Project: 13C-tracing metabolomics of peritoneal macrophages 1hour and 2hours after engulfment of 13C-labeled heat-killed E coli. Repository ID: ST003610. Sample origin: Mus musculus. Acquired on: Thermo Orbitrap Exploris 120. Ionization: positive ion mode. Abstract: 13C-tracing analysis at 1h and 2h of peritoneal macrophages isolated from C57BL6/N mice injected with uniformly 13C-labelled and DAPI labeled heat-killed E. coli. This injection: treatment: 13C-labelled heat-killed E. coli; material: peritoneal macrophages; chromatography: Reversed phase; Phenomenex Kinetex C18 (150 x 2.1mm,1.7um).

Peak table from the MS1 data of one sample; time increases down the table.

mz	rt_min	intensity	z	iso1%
395.407	1.66	7.7e5	-	-
638.556	1.66	7.7e5	2	108
498.062	1.66	7.0e5	-	-
497.861	1.66	6.7e5	-	-
498.263	1.66	6.4e5	-	-
524.958	1.66	5.5e5	-	-
281.150	1.66	4.7e5	1	14
253.142	1.66	4.1e5	2	23
622.827	1.66	4.0e5	-	-
366.206	1.66	3.3e5	2	34
424.698	1.66	3.2e5	-	-
350.185	1.66	2.7e5	-	-
411.955	1.66	2.4e5	-	-
511.247	1.66	2.3e5	-	-
511.046	1.66	2.2e5	-	-
498.463	1.66	2.2e5	-	-
488.041	1.66	2.1e5	-	-
412.205	1.66	2.0e5	-	-
488.241	1.66	1.9e5	-	-
396.009	1.66	1.7e5	-	-
264.169	1.66	1.7e5	-	-
610.301	1.66	1.6e5	-	-
511.447	1.66	1.5e5	-	-
292.129	1.66	1.4e5	-	-
132.102	1.66	1.2e5	-	-
659.010	1.66	7.7e4	-	-
102.034	1.67	4.7e5	-	-
237.450	1.67	2.3e5	-	-
316.187	1.67	2.0e5	-	-
355.672	1.67	1.8e5	-	-
154.602	1.67	1.3e5	-	-
210.124	1.67	1.0e5	-	-
99.512	1.67	1.5e6	-	-
111.020	1.67	1.5e6	-	-
534.265	1.67	1.3e6	-	-
247.129	1.67	9.3e5	1	13
261.145	1.67	9.2e5	-	-
667.579	1.67	8.0e5	-	-
367.870	1.67	7.2e5	3	58
243.134	1.67	5.8e5	-	-
231.170	1.67	4.8e5	-	-
90.009	1.67	4.4e5	-	-
491.607	1.67	4.3e5	-	-
590.302	1.67	3.9e5	-	-
109.023	1.67	3.2e5	-	-
439.224	1.67	3.1e5	-	-
68.993	1.67	2.9e5	-	-
319.703	1.67	2.4e5	-	-
232.154	1.67	1.6e5	-	-
300.192	1.67	1.4e5	-	-
73.532	1.67	1.4e5	-	-
493.270	1.67	8.6e4	-	-
107.020	1.67	7.8e4	-	-
606.783	1.68	6.7e5	-	-
112.018	1.68	6.2e5	-	-
606.532	1.68	5.6e5	2	94
534.465	1.68	5.0e5	-	-
110.522	1.68	4.9e5	-	-
432.623	1.68	2.2e5	-	-
229.155	1.68	1.1e5	-	-
384.772	1.68	4.3e5	-	-
351.242	1.68	1.6e5	-	-
565.798	1.69	1.5e6	2	50
646.912	1.69	1.5e6	-	-
566.174	1.69	1.5e6	-	-
578.802	1.69	1.4e6	-	-
925.279	1.69	1.3e6	-	-
754.563	1.69	1.2e6	-	-
924.277	1.69	1.1e6	-	-
749.390	1.69	1.1e6	-	-
779.719	1.69	1.0e6	-	-
642.478	1.69	1.0e6	-	-
642.621	1.69	9.9e5	-	-
642.335	1.69	9.4e5	-	-
647.055	1.69	8.9e5	-	-
646.340	1.69	8.8e5	-	-
749.222	1.69	8.6e5	3	89
578.927	1.69	7.4e5	1	47
565.673	1.69	7.4e5	-	-
779.552	1.69	7.0e5	3	101
73.404	1.69	6.7e5	-	-
85.638	1.69	6.5e5	-	-
753.895	1.69	5.9e5	1	42
85.656	1.69	5.9e5	-	-
662.917	1.69	5.8e5	-	-
642.764	1.69	5.7e5	-	-
780.053	1.69	5.7e5	-	-
772.901	1.69	5.4e5	3	101
73.451	1.69	5.2e5	-	-
562.293	1.69	5.1e5	-	-
85.619	1.69	5.1e5	-	-
749.724	1.69	4.8e5	-	-
263.684	1.69	4.4e5	-	-
562.419	1.69	4.3e5	-	-
663.060	1.69	4.2e5	-	-
642.907	1.69	4.1e5	-	-
935.662	1.69	4.0e5	-	-
668.761	1.69	3.9e5	-	-
642.191	1.69	3.8e5	-	-
779.385	1.69	3.7e5	1	76
562.169	1.69	3.7e5	-	-
935.461	1.69	3.6e5	-	-
749.056	1.69	3.5e5	1	51
668.331	1.69	3.3e5	-	-
580.178	1.69	3.2e5	-	-
562.544	1.69	3.1e5	-	-
263.935	1.69	3.0e5	-	-
73.388	1.69	3.0e5	-	-
772.734	1.69	2.9e5	3	223
663.203	1.69	2.9e5	-	-
73.467	1.69	2.9e5	-	-
899.066	1.69	2.7e5	-	-
580.303	1.69	2.5e5	-	-
606.320	1.69	2.4e5	-	-
85.693	1.69	2.4e5	-	-
314.431	1.69	2.4e5	-	-
562.043	1.69	2.3e5	-	-
85.600	1.69	2.2e5	-	-
679.065	1.69	2.0e5	-	-
935.863	1.69	2.0e5	-	-
771.902	1.69	2.0e5	-	-
935.261	1.69	2.0e5	-	-
456.643	1.69	2.0e5	-	-
936.062	1.69	1.9e5	-	-
242.175	1.69	1.9e5	-	-
927.680	1.69	1.8e5	-	-
461.251	1.69	1.8e5	-	-
792.076	1.69	1.8e5	-	-
898.866	1.69	1.7e5	-	-
670.919	1.69	1.7e5	-	-
935.061	1.69	1.6e5	-	-
668.187	1.69	1.6e5	-	-
252.928	1.69	1.5e5	-	-
668.904	1.69	1.5e5	-	-
679.352	1.69	1.2e5	-	-
671.063	1.69	1.1e5	-	-
927.282	1.69	1.0e5	-	-
663.347	1.69	1.0e5	-	-
346.190	1.69	4.7e5	-	-
593.905	1.69	3.2e5	-	-
594.105	1.69	2.5e5	-	-
706.867	1.69	2.4e5	-	-
252.677	1.69	2.3e5	2	32
727.874	1.69	2.1e5	3	96
728.377	1.69	1.7e5	-	-
594.307	1.69	1.7e5	-	-
624.035	1.69	1.2e5	-	-
847.838	1.69	1.1e5	-	-
624.608	1.69	8.7e4	-	-
848.039	1.69	8.0e4	-	-
777.884	1.70	1.8e5	-	-
758.571	1.70	1.6e5	1	60
947.963	1.70	8.9e4	-	-
499.772	1.70	5.1e5	-	-
499.521	1.70	4.2e5	2	58
399.818	1.70	4.0e5	-	-
400.018	1.70	3.9e5	-	-
400.219	1.70	2.3e5	-	-
366.204	1.70	2.0e5	3	53
409.219	1.70	1.9e5	3	76
460.496	1.71	1.2e6	2	53
460.747	1.71	9.7e5	-	-
565.603	1.71	7.5e5	3	87
445.443	1.71	7.0e5	-	-
556.551	1.71	6.2e5	2	65
613.659	1.71	5.8e5	3	88
445.244	1.71	4.9e5	-	-
556.303	1.71	3.1e5	-	-
434.034	1.71	3.1e5	-	-
292.192	1.71	3.0e5	-	-
434.234	1.71	2.5e5	-	-
433.833	1.71	2.3e5	-	-
542.040	1.71	2.0e5	-	-
634.499	1.71	2.0e5	-	-
599.115	1.71	1.9e5	-	-
459.646	1.71	1.6e5	-	-
634.212	1.71	1.4e5	-	-
146.118	1.71	9.7e4	-	-
367.211	1.71	9.0e4	-	-
517.527	1.72	1.5e6	2	49
294.861	1.72	1.3e6	3	55
517.278	1.72	1.3e6	2	103
556.801	1.72	6.9e5	-	-
445.642	1.72	6.6e5	-	-
519.285	1.72	6.0e5	-	-
519.085	1.72	5.6e5	-	-
677.033	1.72	5.0e5	3	67
519.486	1.72	4.7e5	-	-
445.842	1.72	3.5e5	-	-
539.791	1.72	3.3e5	-	-
648.605	1.72	3.0e5	-	-
516.683	1.72	2.6e5	-	-
205.097	1.72	2.5e5	-	-
529.914	1.72	2.4e5	-	-
574.557	1.72	2.2e5	-	-
634.355	1.72	2.1e5	-	-
557.302	1.72	1.8e5	-	-
616.156	1.72	1.8e5	-	-
446.043	1.72	1.4e5	-	-
300.199	1.72	1.5e6	2	38
508.527	1.72	8.4e5	-	-
231.170	1.72	6.2e5	-	-
280.186	1.72	5.6e5	3	46
271.846	1.72	5.4e5	-	-
111.021	1.72	5.4e5	-	-
561.625	1.72	4.1e5	-	-
689.368	1.72	3.7e5	3	109
739.388	1.72	3.6e5	-	-
728.200	1.72	3.2e5	3	88
654.644	1.72	2.8e5	-	-
99.513	1.72	2.7e5	-	-
728.368	1.72	2.5e5	-	-
99.014	1.72	2.5e5	-	-
110.522	1.72	2.3e5	-	-
328.200	1.72	2.2e5	-	-
754.733	1.72	2.0e5	3	85
754.901	1.72	2.0e5	-	-
739.186	1.72	1.9e5	-	-
562.294	1.72	1.5e5	-	-
830.428	1.72	1.4e5	-	-
113.964	1.72	1.3e5	-	-
723.885	1.72	1.2e5	-	-
686.868	1.72	1.1e5	-	-
569.311	1.72	1.0e5	-	-
88.509	1.72	1.0e5	-	-
82.537	1.72	1.0e5	-	-
90.507	1.72	9.4e4	-	-
182.985	1.72	9.2e4	-	-
90.009	1.72	8.6e4	-	-
765.568	1.73	6.3e5	-	-
814.629	1.73	6.0e5	-	-
449.764	1.73	5.2e5	2	32
770.569	1.73	4.8e5	-	-
450.015	1.73	4.6e5	-	-
269.096	1.73	4.1e5	-	-
814.829	1.73	4.1e5	-	-
799.820	1.73	3.8e5	-	-
806.422	1.73	3.6e5	-	-
464.020	1.73	3.6e5	-	-
464.271	1.73	3.5e5	-	-
659.169	1.73	3.5e5	-	-
726.053	1.73	3.3e5	-	-
713.376	1.73	3.0e5	-	-
556.281	1.73	3.0e5	-	-
646.179	1.73	2.9e5	-	-
696.798	1.73	2.7e5	-	-
814.427	1.73	2.7e5	1	56
700.512	1.73	2.6e5	-	-
753.874	1.73	2.5e5	-	-
582.701	1.73	2.5e5	-	-
659.335	1.73	2.4e5	-	-
785.404	1.73	2.4e5	-	-
719.383	1.73	2.3e5	-	-
806.824	1.73	2.3e5	-	-
799.419	1.73	2.3e5	-	-
582.902	1.73	2.2e5	-	-
702.801	1.73	2.1e5	-	-
815.229	1.73	2.0e5	-	-
696.511	1.73	2.0e5	-	-
806.624	1.73	2.0e5	-	-
785.572	1.73	1.8e5	-	-
766.606	1.73	1.7e5	-	-
696.655	1.73	1.7e5	-	-
830.227	1.73	1.7e5	-	-
662.346	1.73	1.7e5	-	-
90.526	1.73	1.5e5	-	-
696.941	1.73	1.5e5	-	-
702.944	1.73	1.4e5	-	-
722.381	1.73	1.2e5	-	-
750.732	1.73	1.2e5	-	-
741.720	1.73	7.2e5	-	-
332.871	1.73	3.5e5	3	42
765.401	1.73	3.4e5	3	105
765.901	1.73	3.0e5	2	78
636.046	1.73	3.0e5	-	-
556.080	1.73	3.0e5	-	-
746.881	1.73	2.8e5	3	124
770.068	1.73	2.7e5	3	164
670.215	1.73	2.6e5	-	-
640.614	1.73	2.4e5	-	-
674.168	1.73	2.3e5	-	-
674.371	1.73	2.0e5	-	-
749.188	1.73	2.0e5	-	-
640.471	1.73	2.0e5	-	-
670.644	1.73	1.8e5	-	-
265.155	1.73	1.7e5	-	-
636.190	1.73	1.6e5	-	-
635.617	1.73	1.1e5	-	-
245.186	1.74	3.3e5	-	-
848.818	1.74	2.6e5	-	-
519.006	1.74	1.9e5	-	-
848.618	1.74	1.6e5	-	-
846.415	1.74	1.4e5	-	-
808.999	1.74	1.3e6	-	-
808.798	1.74	1.2e6	1	13
809.199	1.74	1.1e6	-	-
809.400	1.74	6.5e5	-	-
808.598	1.74	5.0e5	1	65
834.611	1.74	3.1e5	-	-
834.410	1.74	2.5e5	-	-
835.012	1.74	1.7e5	-	-
530.013	1.74	8.2e4	-	-
683.321	1.74	7.9e4	-	-
820.211	1.75	2.6e5	-	-
820.612	1.76	1.4e5	-	-
714.330	1.76	1.1e5	-	-
714.425	1.76	8.7e4	-	-
820.011	1.77	2.5e5	-	-
714.378	1.77	1.5e5	-	-
819.810	1.77	9.1e4	-	-
710.611	1.77	1.2e6	2	52
357.214	1.77	8.1e5	-	-
710.360	1.77	7.6e5	2	129
866.691	1.77	3.6e5	-	-
659.845	1.77	3.5e5	2	105
866.942	1.77	3.1e5	-	-
870.445	1.77	2.4e5	-	-
870.194	1.77	2.1e5	2	115
758.138	1.77	2.0e5	-	-
750.046	1.77	1.8e5	-	-
738.391	1.77	1.7e5	3	117
779.897	1.77	1.6e5	-	-
313.155	1.78	1.2e6	-	-
318.181	1.78	1.2e6	-	-
245.186	1.78	1.1e6	-	-
114.092	1.78	1.1e6	-	-
882.894	1.78	6.1e5	-	-
203.085	1.78	4.9e5	-	-
660.096	1.78	4.2e5	-	-
822.753	1.78	3.8e5	-	-
652.258	1.78	3.2e5	-	-
737.704	1.78	3.1e5	-	-
681.905	1.78	2.8e5	-	-
781.917	1.78	2.3e5	-	-
744.634	1.78	2.0e5	-	-
800.090	1.78	1.8e5	-	-
867.443	1.78	1.6e5	-	-
304.212	1.78	9.7e5	-	-
171.138	1.78	9.1e5	-	-
352.166	1.78	7.1e5	-	-
189.149	1.78	5.6e5	-	-
459.257	1.78	4.3e5	-	-
781.865	1.78	4.3e5	-	-
155.991	1.78	3.4e5	-	-
835.071	1.78	2.9e5	-	-
90.006	1.78	2.5e5	-	-
113.096	1.78	2.5e5	-	-
186.956	1.78	2.2e5	-	-
911.116	1.78	2.0e5	-	-
663.851	1.78	1.4e5	-	-
107.020	1.78	1.2e5	-	-
158.961	1.79	5.6e5	-	-
757.887	1.79	3.2e5	-	-
823.121	1.79	2.9e5	-	-
663.600	1.79	2.0e5	-	-
919.721	1.79	1.8e5	-	-
744.682	1.79	1.7e5	-	-
919.664	1.79	1.6e5	-	-
782.627	1.79	1.6e5	-	-
947.146	1.79	1.5e5	-	-
259.202	1.79	1.6e6	1	15
281.095	1.79	7.1e5	-	-
239.175	1.79	3.1e5	-	-
744.539	1.79	2.9e5	-	-
822.858	1.79	2.6e5	-	-
181.996	1.79	1.9e5	-	-
158.003	1.79	1.8e5	-	-
107.518	1.79	1.4e5	-	-
90.526	1.80	7.9e5	-	-
99.013	1.80	7.1e5	-	-
293.186	1.80	4.8e5	-	-
317.189	1.80	3.8e5	-	-
112.519	1.80	2.2e5	-	-
125.986	1.80	1.8e5	-	-
199.988	1.80	1.5e5	-	-
119.029	1.80	1.4e5	-	-
102.092	1.80	1.3e5	-	-
81.521	1.80	3.7e5	-	-
300.278	1.80	2.3e5	-	-
100.011	1.80	2.1e5	-	-
744.729	1.80	2.1e5	-	-
323.110	1.80	1.8e5	-	-
119.086	1.80	1.7e5	-	-
214.141	1.80	1.7e5	-	-
747.155	1.80	3.1e5	-	-
128.951	1.80	1.6e5	-	-
327.170	1.81	3.5e5	-	-
171.149	1.81	2.0e5	-	-
112.528	1.81	2.0e5	-	-
345.227	1.81	1.6e5	-	-
218.211	1.81	1.4e5	-	-
385.220	1.81	4.7e5	-	-
99.011	1.81	3.5e5	-	-
363.238	1.81	2.7e5	-	-
330.228	1.81	1.4e5	-	-
125.964	1.81	1.2e5	-	-
159.969	1.82	1.3e6	-	-
331.205	1.82	1.2e6	1	15
88.509	1.82	1.0e6	-	-
82.537	1.82	3.7e5	-	-
